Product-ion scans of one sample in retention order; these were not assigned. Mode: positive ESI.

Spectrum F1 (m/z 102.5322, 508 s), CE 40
56.9651 100
79.0179 24
88.0231 35
97.0285 5

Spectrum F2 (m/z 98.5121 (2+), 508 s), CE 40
56.9651 100
57.0451 14
67.5102 12
72.0445 9
72.9371 14
76.5150 55
79.0177 10
85.5206 8
86.4811 6
87.0041 98
88.0228 13
96.0095 35
108.9581 9
113.9634 76
119.9541 6
131.9739 52
136.4484 7
144.8815 6

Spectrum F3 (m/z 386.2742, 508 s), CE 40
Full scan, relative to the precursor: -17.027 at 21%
89.0599 100
92.0825 54
94.0830 47
133.0855 59

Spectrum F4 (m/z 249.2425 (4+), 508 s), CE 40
70.7260 18
84.9595 18
132.0443 18
140.1432 100
171.3248 18
191.0695 21
313.9711 18
323.6446 18
351.2998 21
464.4184 32

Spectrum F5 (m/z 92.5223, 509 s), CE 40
50.3171 14
54.9505 13
60.9580 100
69.5064 19
78.1530 13
78.5115 22
79.8621 16

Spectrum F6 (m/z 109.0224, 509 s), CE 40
72.9371 5
77.9985 5
86.0065 10
87.0040 100
96.0095 24

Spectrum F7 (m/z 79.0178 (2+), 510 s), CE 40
56.9651 100
60.0448 25
62.4684 6
62.8644 6
63.9981 6
67.5100 46
68.3372 6
69.3961 5
76.5152 50
111.5463 6

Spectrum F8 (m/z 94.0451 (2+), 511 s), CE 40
59.5213 20
68.5265 15
71.0291 100
71.5297 13
72.0279 8
80.0344 42
80.5351 6
82.5370 4

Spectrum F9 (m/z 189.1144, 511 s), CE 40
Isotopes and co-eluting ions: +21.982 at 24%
169.0352 6
174.0913 100
175.0947 7

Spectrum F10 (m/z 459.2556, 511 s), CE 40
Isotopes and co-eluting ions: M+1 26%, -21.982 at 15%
56.7899 3
60.5448 4
67.1320 3
96.3961 3
106.7551 3
110.6466 3
137.2274 3
159.6529 3
186.4148 3
459.2557 100

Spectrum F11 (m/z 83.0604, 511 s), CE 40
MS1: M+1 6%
56.0498 60
83.0604 100

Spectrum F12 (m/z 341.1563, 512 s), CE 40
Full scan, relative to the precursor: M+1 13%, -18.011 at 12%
199.0773 20
220.1528 20
227.8482 22
235.9608 19
341.1555 100

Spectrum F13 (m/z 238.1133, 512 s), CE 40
135.0078 77
168.2105 81
173.1172 70
180.0208 100

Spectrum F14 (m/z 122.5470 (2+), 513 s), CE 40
56.9650 90
58.5047 10
67.5099 42
70.0125 8
76.5152 43
79.0179 84
85.5205 5
88.0231 100
97.0285 7
99.5308 4

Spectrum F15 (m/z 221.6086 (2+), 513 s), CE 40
54.3617 73
63.2262 78
84.9780 80
130.4809 77
143.6060 85
159.0709 75
186.0913 100
244.6034 87

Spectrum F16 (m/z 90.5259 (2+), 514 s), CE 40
56.9651 100
67.5100 44
76.5152 53
79.0180 5
88.0233 5

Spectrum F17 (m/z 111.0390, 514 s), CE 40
56.9650 29
77.0129 4
79.0180 4
87.0040 100
88.0040 12
88.0232 19
96.0094 21
97.0095 15
98.0074 5
108.9584 5

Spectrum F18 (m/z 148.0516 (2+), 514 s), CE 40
50.7786 10
56.9650 46
59.6747 9
64.9274 49
70.5520 11
73.0650 11
81.0861 12
84.0446 9
97.0077 19
100.7844 10
107.9504 13
113.1598 11
121.8677 12
123.9643 66
124.0151 73
125.9609 25
149.7052 10
161.0118 100
177.9429 10
179.0224 73
184.0285 19
202.0369 11
211.2611 10
245.9633 11

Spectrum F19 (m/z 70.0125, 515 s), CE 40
50.9058 100

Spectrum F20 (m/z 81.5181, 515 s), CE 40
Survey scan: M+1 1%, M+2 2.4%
56.9651 100
79.0180 9

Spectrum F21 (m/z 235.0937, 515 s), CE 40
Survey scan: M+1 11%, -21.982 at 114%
68.7056 60
92.0816 82
111.6835 66
128.7906 60
235.0948 100

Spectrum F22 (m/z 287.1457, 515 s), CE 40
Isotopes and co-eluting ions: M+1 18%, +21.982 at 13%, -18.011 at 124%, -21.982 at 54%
59.8847 37
77.5423 46
81.5070 42
84.9597 79
128.4630 44
176.4936 41
275.5099 43
287.1473 100

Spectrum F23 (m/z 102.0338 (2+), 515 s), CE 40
56.9651 100
58.5049 9
60.0446 12
67.5100 45
76.5151 45
79.0177 25
85.5204 10
88.0232 38

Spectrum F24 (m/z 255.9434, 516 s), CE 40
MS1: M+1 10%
69.0491 43
84.9597 100
109.0621 43
169.0499 49
232.9283 50

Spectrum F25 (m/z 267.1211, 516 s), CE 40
65.0684 21
167.0282 22
175.9031 22
207.1015 100

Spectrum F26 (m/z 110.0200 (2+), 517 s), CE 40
72.9370 5
77.9985 5
87.0040 100
87.5054 6
96.0094 28
98.5120 5
113.9634 30
131.9739 22

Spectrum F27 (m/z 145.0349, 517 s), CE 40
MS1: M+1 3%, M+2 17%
62.9292 18
78.9972 6
84.9597 15
97.0077 28
99.0032 5
102.9704 4
121.9661 31
122.0191 100

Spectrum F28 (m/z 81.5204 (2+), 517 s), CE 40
56.9651 100
57.1492 10
58.5694 10
67.5100 20
76.5153 25
95.1574 10

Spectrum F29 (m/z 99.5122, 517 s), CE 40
56.9651 100
57.0453 10
71.0608 11
86.0183 12
88.0232 18

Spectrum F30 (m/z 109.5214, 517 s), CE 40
72.9370 6
77.9987 5
86.0065 7
87.0040 100
96.0095 28

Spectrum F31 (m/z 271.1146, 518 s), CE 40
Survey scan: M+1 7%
52.7208 80
52.7516 71
74.8598 75
79.7891 75
80.5811 77
84.9604 100
186.1188 86

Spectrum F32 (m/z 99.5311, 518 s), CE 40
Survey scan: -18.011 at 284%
56.9651 100
72.0442 18
83.0131 16
87.0040 30

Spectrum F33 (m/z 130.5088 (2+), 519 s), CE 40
56.9652 4
76.5151 11
85.5206 12
87.0040 100
87.5058 5
88.0042 13
88.0232 6
96.0094 26
97.0096 27
98.5121 13
106.0146 4
113.9634 17
133.9746 4

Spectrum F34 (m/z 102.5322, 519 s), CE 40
56.9651 100
61.0398 4
79.0177 25
88.0232 29
97.0286 4

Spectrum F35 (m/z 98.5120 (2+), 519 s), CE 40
56.0493 7
56.9651 79
57.0449 28
58.0290 7
67.5099 8
68.0699 7
71.0495 7
76.5151 27
78.9085 7
79.0179 9
85.5206 12
87.0042 100
88.0234 10
96.0092 14
108.9581 9
113.9634 31
119.3311 6
131.9741 35
133.5890 7
186.0673 8

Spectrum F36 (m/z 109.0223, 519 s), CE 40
72.9370 5
77.9985 4
86.0065 10
87.0040 100
96.0094 27

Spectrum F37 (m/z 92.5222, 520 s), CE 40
60.9579 100
69.5065 37

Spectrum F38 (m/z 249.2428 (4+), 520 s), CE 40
140.1433 100
168.6319 21
178.4208 23
203.9382 29
255.6786 23
257.9178 21
330.6605 23
351.3020 26
413.3880 21
555.5386 22

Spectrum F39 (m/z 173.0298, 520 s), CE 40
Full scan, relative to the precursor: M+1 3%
71.9295 17
72.9372 6
89.9398 13
90.9034 28
90.9477 6
97.0075 6
99.0032 32
107.9504 17
122.0191 100
125.9609 26
130.9662 12
148.9769 45
149.9399 17
150.0144 57

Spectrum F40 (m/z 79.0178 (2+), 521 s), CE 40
50.8974 10
51.6776 11
56.4084 10
56.9650 100
60.0446 19
67.5098 22
76.5151 62
85.5200 12
104.4431 10

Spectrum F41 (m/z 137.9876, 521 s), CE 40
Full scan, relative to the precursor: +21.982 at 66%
56.9651 37
64.9788 10
74.0965 34
98.9840 38
111.0203 100
112.0239 5
114.0891 6

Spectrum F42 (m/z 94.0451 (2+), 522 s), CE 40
59.5213 19
68.5265 17
71.0291 100
71.5298 13
72.0279 6
80.0343 52
80.5350 7
81.0330 4
82.5371 6
100.0242 4

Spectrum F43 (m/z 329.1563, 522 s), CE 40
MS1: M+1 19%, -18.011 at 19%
60.9510 36
123.0417 79
317.1455 43
329.1549 100

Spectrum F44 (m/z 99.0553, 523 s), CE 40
56.9651 100
71.0491 15
87.0041 49
88.0229 18

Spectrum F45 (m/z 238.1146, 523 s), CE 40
58.8927 91
80.4475 100
107.3212 88
109.2120 98
113.3249 85
167.8583 94

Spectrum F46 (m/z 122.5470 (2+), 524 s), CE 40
56.9650 89
58.5047 10
67.5099 43
70.0126 7
76.5150 42
79.0179 84
85.5203 5
88.0231 100
88.5249 4
90.5258 4
97.0285 8
99.5309 5

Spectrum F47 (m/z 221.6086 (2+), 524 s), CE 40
53.2903 56
56.9650 100
62.9779 48
75.9581 50
105.6083 49
161.4899 60
169.4682 50
174.0805 53
174.3139 48
206.2397 52
210.1010 61
322.8191 57
430.9604 63

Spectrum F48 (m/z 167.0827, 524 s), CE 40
56.9651 11
84.9597 100
102.9704 21
111.0203 5
120.9806 7

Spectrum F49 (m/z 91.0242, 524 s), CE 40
50.8459 4
54.8134 5
56.9651 100
67.5100 37
76.5150 63
85.5207 9
88.0231 9

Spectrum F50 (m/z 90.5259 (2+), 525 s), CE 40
56.9651 100
58.5048 6
59.7179 6
63.3628 6
67.5100 38
76.5151 64
79.0179 10
81.3976 6
85.5203 8
95.7784 6
119.5590 6
133.8466 6
176.8897 6

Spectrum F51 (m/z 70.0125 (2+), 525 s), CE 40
50.5406 85
84.6736 86
104.6074 92
104.7709 95
121.6376 100
133.2279 91
139.3974 98

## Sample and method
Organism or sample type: Canis lupus familiaris
Instrument: Thermo Q Exactive Orbitrap
Sample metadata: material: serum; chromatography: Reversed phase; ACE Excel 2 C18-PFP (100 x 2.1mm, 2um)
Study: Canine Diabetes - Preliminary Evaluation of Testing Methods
